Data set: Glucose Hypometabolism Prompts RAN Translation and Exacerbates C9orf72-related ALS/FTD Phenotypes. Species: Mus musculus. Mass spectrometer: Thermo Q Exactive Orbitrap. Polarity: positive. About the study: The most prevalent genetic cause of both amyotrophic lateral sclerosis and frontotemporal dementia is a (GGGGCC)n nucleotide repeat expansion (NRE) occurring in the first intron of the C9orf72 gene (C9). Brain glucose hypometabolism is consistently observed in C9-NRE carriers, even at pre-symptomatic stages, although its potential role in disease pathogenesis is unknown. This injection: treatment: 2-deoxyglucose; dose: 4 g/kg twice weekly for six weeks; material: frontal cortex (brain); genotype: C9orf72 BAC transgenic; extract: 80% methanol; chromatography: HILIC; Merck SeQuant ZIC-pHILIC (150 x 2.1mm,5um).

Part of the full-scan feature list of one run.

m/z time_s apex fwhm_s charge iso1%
135.002 483 6.7e4 12 - -
385.074 483 6.4e4 12 - -
216.170 483 5.8e4 12 - -
252.015 483 5.3e4 7 - -
109.076 483 4.8e4 17 - -
138.037 483 4.7e4 9 - -
154.086 483 3.5e4 14 - -
215.138 484 3.1e5 11 1 14
203.125 484 1.3e5 11 - -
103.086 484 1.2e5 41 - -
166.072 484 1.0e5 14 - -
186.098 484 1.0e5 11 - -
156.050 484 9.7e4 11 - -
601.332 484 6.0e4 9 - -
222.096 484 4.8e4 8 - -
400.243 484 4.8e4 12 - -
215.102 484 4.7e4 21 - -
149.059 484 4.6e4 19 - -
233.112 484 4.5e4 8 - -
117.066 484 4.1e4 15 - -
246.107 484 4.0e4 5 - -
242.113 484 3.9e4 9 - -
252.064 484 3.9e4 13 - -
218.033 484 3.8e4 14 - -
245.149 486 1.2e5 12 - -
233.914 486 1.2e5 13 - -
260.196 486 9.4e4 19 - -
176.164 486 6.2e4 11 - -
241.128 486 5.3e4 7 - -
240.065 486 5.2e4 13 - -
156.101 486 4.8e4 11 - -
488.194 486 4.6e4 7 - -
194.084 486 4.5e4 13 - -
174.098 486 4.2e4 9 - -
185.092 486 4.2e4 17 - -
217.117 487 2.8e5 9 - -
196.080 487 1.3e5 12 - -
310.175 487 1.2e5 25 - -
248.081 487 9.0e4 8 - -
244.078 487 7.6e4 12 - -
157.075 487 6.4e4 13 - -
89.059 487 5.5e4 12 - -
271.111 487 5.2e4 9 - -
142.086 487 4.8e4 15 - -
112.075 487 4.7e4 11 - -
185.064 487 4.4e4 12 - -
371.239 487 4.1e4 7 - -
397.254 487 3.9e4 6 - -
510.176 487 3.7e4 8 - -
182.025 487 3.5e4 26 - -
88.075 488 5.7e5 15 - -
260.093 488 1.6e5 8 - -
116.064 488 1.5e5 12 - -
285.056 488 1.4e5 17 - -
119.083 488 8.4e4 11 - -
184.096 488 8.3e4 13 - -
270.144 488 8.1e4 20 - -
365.636 488 8.1e4 5 - -
112.112 488 7.4e4 11 - -
139.086 488 7.3e4 17 - -
201.178 488 7.0e4 13 - -
390.135 488 6.3e4 9 - -
188.054 488 6.0e4 9 - -
579.199 488 5.5e4 5 - -
230.033 488 3.6e4 12 - -
297.144 488 3.5e4 14 - -
249.071 489 4.3e5 13 1 10
443.182 489 2.6e5 12 - -
117.067 489 2.4e5 12 - -
307.038 489 2.1e5 10 - -
271.053 489 2.1e5 13 - -
302.206 489 1.9e5 8 - -
503.214 489 1.7e5 10 - -
206.077 489 1.7e5 112 - -
219.018 489 1.5e5 10 - -
245.160 489 1.4e5 10 - -
248.134 489 1.4e5 10 - -
182.084 489 1.2e5 11 - -
287.116 489 1.1e5 9 - -
335.188 489 8.8e4 7 - -
481.232 489 8.7e4 13 - -
163.053 489 8.3e4 14 - -
221.016 489 7.8e4 7 - -
327.157 489 7.5e4 4 - -
347.106 489 5.0e4 7 - -
172.133 489 4.9e4 12 - -
136.021 489 4.6e4 8 - -
140.081 489 3.8e4 8 - -
256.112 489 3.8e4 6 - -
150.091 489 3.6e4 23 - -
70.065 490 5.3e5 11 - -
421.200 490 4.5e5 17 1 12
296.109 490 2.5e5 14 - -
217.154 490 1.8e5 10 - -
113.071 490 1.2e5 26 - -
169.079 490 8.1e4 45 - -
284.170 490 6.4e4 7 - -
488.222 490 6.2e4 11 - -
206.065 490 4.9e4 11 - -
359.126 490 4.8e4 10 - -
